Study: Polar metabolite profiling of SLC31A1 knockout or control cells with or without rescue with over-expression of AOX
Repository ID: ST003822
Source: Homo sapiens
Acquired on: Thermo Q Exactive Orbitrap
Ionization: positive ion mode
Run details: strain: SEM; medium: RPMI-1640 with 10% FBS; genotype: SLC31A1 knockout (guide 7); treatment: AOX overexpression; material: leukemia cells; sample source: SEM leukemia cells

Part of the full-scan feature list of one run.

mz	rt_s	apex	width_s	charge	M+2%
199.108	308	6.1e4	19	-	-
375.091	308	6.0e4	24	-	-
385.069	308	6.0e4	21	-	-
259.045	308	5.7e4	6	-	-
185.056	308	5.5e4	40	-	-
224.055	308	5.5e4	9	-	-
199.071	308	5.4e4	25	-	-
178.050	308	5.4e4	38	-	-
156.029	308	5.2e4	63	-	-
301.066	308	4.0e4	6	-	-
285.071	309	4.2e5	13	-	-
413.081	309	2.2e5	12	-	-
271.038	309	1.9e5	13	-	-
697.015	309	1.8e5	15	1	-
329.060	309	1.6e5	7	-	-
148.097	309	1.5e5	19	-	-
395.071	309	1.2e5	12	-	-
241.082	309	8.9e4	25	-	-
144.102	309	8.6e4	19	-	-
386.118	309	7.8e4	25	-	-
139.123	309	6.6e4	7	-	-
355.065	309	6.3e4	13	-	-
274.092	309	5.6e4	68	-	-
246.061	309	5.1e4	13	-	-
384.102	309	4.6e4	12	-	-
112.022	309	4.3e4	49	-	-
87.055	309	4.2e4	27	-	-
252.050	309	4.2e4	25	-	-
328.112	309	4.1e4	6	-	-
261.060	309	4.0e4	28	-	-
214.032	309	4.0e4	12	-	-
300.201	309	3.2e4	18	-	-
176.092	311	1.4e5	18	-	-
157.043	311	1.4e5	21	-	-
526.022	311	8.6e4	10	-	-
384.085	311	6.7e4	21	-	-
385.087	311	5.8e4	49	-	-
387.102	311	5.7e4	12	-	-
368.107	311	5.3e4	78	-	-
168.123	311	4.7e4	38	-	-
108.044	311	4.5e4	72	-	-
221.056	311	4.3e4	13	-	-
273.108	311	4.3e4	27	-	-
154.061	311	4.1e4	27	-	-
267.098	311	4.0e4	31	-	-
283.092	311	4.0e4	19	-	-
147.055	311	3.9e4	16	-	-
266.012	311	3.9e4	13	-	-
246.097	311	3.9e4	32	-	-
136.076	311	3.6e4	25	-	-
146.980	312	2.1e5	72	-	-
528.074	312	7.5e4	43	-	-
124.022	312	6.6e4	30	-	-
145.061	312	5.3e4	13	-	-
338.097	312	5.3e4	35	-	-
140.107	312	5.2e4	38	-	-
187.054	312	4.8e4	7	-	-
288.090	312	4.5e4	12	-	-
306.081	312	4.2e4	16	-	-
123.080	312	4.2e4	47	-	-
110.060	312	4.1e4	65	-	-
128.143	312	4.1e4	13	-	-
90.091	312	3.5e4	12	-	-
86.060	314	4.1e5	32	-	-
206.102	314	2.2e5	30	-	-
163.071	314	2.1e5	22	-	-
215.055	314	1.4e5	28	-	-
114.066	314	1.2e5	19	-	-
316.102	314	1.1e5	46	-	-
180.146	314	8.5e4	18	-	-
328.102	314	7.8e4	27	-	-
132.106	314	5.8e4	47	-	-
322.102	314	5.5e4	22	-	-
103.039	314	5.1e4	30	-	-
198.076	314	5.1e4	41	-	-
629.991	314	4.9e4	19	-	-
168.113	314	3.7e4	34	-	-
142.050	315	1.6e5	62	-	-
129.066	315	1.6e5	47	-	-
174.057	315	1.5e5	24	-	-
209.092	315	1.3e5	22	-	-
286.092	315	1.2e5	50	-	-
117.085	315	9.5e4	13	-	-
284.041	315	9.3e4	62	-	-
288.107	315	5.8e4	75	-	-
303.082	315	4.4e4	16	-	-
552.020	315	4.2e4	13	-	-
813.679	315	4.0e4	15	-	-
141.123	315	3.6e4	13	-	-
212.149	315	3.6e4	10	-	-
113.107	315	3.6e4	15	-	-
193.134	315	3.5e4	13	-	-
203.055	317	2.4e5	65	-	-
112.039	317	1.4e5	25	-	-
164.055	317	1.3e5	22	-	-
314.134	317	1.0e5	34	-	-
217.071	317	6.4e4	127	-	-
156.085	317	5.2e4	63	-	-
441.160	317	4.6e4	27	-	-
830.903	317	3.8e4	10	-	-
366.074	318	3.0e5	27	1	-
256.093	318	2.8e5	40	-	-
216.098	318	1.8e5	19	-	-
173.129	318	1.2e5	43	-	-
285.108	318	1.1e5	28	-	-
296.123	318	9.7e4	71	-	-
132.107	318	9.2e4	18	-	-
200.055	318	8.6e4	44	-	-
182.067	318	5.8e4	22	-	-
290.269	318	5.5e4	32	-	-
560.044	318	5.0e4	15	-	-
192.066	318	3.9e4	24	-	-
127.061	320	3.4e5	19	-	-
138.116	320	3.1e5	47	-	-
190.082	320	1.1e5	27	-	-
132.098	320	7.4e4	16	-	-
245.113	320	6.5e4	71	-	-
167.095	320	5.5e4	27	-	-
329.086	320	3.9e4	37	-	-
140.082	320	3.8e4	9	-	-
207.076	320	3.5e4	9	-	-
131.060	320	3.2e4	10	-	-
167.101	321	3.9e5	38	-	-
459.069	321	1.9e5	47	1	-
286.139	321	1.6e5	65	-	-
188.055	321	1.1e5	55	-	-
323.086	321	9.7e4	32	-	-
205.118	321	9.0e4	49	-	-
351.081	321	7.1e4	28	-	-
79.029	321	5.4e4	136	-	-
367.004	321	4.5e4	21	-	-
136.087	321	3.5e4	25	-	-
190.098	323	3.4e5	27	-	-
317.097	323	8.7e4	30	-	-
197.045	323	5.6e4	78	-	-
272.088	323	5.3e4	16	-	-
187.181	323	4.9e4	41	-	-
681.476	323	3.6e4	13	-	-
229.118	323	3.3e4	9	-	-
140.034	324	3.9e4	44	-	-
361.123	326	2.2e5	59	-	-
205.126	326	1.8e5	27	-	-
158.045	326	1.5e5	25	-	-
413.982	326	1.2e5	13	-	-
841.941	326	6.7e4	9	-	-
112.051	327	4.3e4	18	-	-
233.066	327	3.9e4	10	-	-
312.119	329	8.2e4	50	-	-
414.028	329	7.1e4	13	-	-
182.190	329	5.6e4	63	-	-
167.034	329	4.3e4	28	-	-
234.133	329	3.8e4	13	-	-
158.118	330	3.9e5	47	-	-
154.097	330	1.2e5	49	-	-
139.124	330	7.8e4	24	-	-
289.072	330	6.6e4	38	-	-
185.083	330	5.8e4	25	-	-
157.050	330	5.4e4	38	-	-
246.170	330	4.8e4	22	-	-
266.113	330	4.8e4	24	-	-
227.212	330	3.6e4	12	-	-
362.127	330	3.4e4	29	-	-
264.107	330	3.3e4	15	-	-
136.112	330	3.0e4	10	-	-
255.061	330	2.9e4	13	-	-
362.080	332	1.2e5	63	-	-
106.086	332	9.3e4	31	-	-
175.110	332	8.6e4	29	-	-
296.097	332	6.1e4	74	-	-
246.097	332	3.5e4	13	-	-
217.118	333	1.7e5	32	-	-
118.081	333	6.8e4	21	-	-
114.055	333	5.0e4	55	-	-
193.134	333	4.3e4	24	-	-
277.091	333	3.8e4	29	-	-
103.955	333	3.7e4	7	-	-
663.451	334	5.7e4	89	-	-
871.935	334	3.4e4	10	-	-
417.019	336	4.1e4	10	-	-
130.086	337	9.6e4	28	-	-
212.055	337	9.0e4	57	-	-
120.090	337	7.7e4	22	-	-
127.073	337	6.4e4	19	-	-
257.113	337	4.9e4	50	-	-
294.227	337	3.3e4	15	-	-
162.076	339	1.9e5	40	-	-
113.071	339	1.2e5	53	-	-
119.083	339	6.7e4	19	-	-
118.120	339	5.4e4	10	-	-
254.012	339	5.2e4	59	-	-
91.107	339	5.2e4	44	-	-
185.111	339	4.6e4	22	-	-
136.039	339	4.3e4	29	-	-
80.049	339	4.0e4	49	-	-
197.092	340	1.3e5	31	-	-
202.180	340	4.6e4	77	-	-
94.065	340	3.9e4	43	-	-
196.108	342	1.2e5	32	-	-
185.085	342	6.1e4	29	-	-
275.124	342	6.0e4	35	-	-
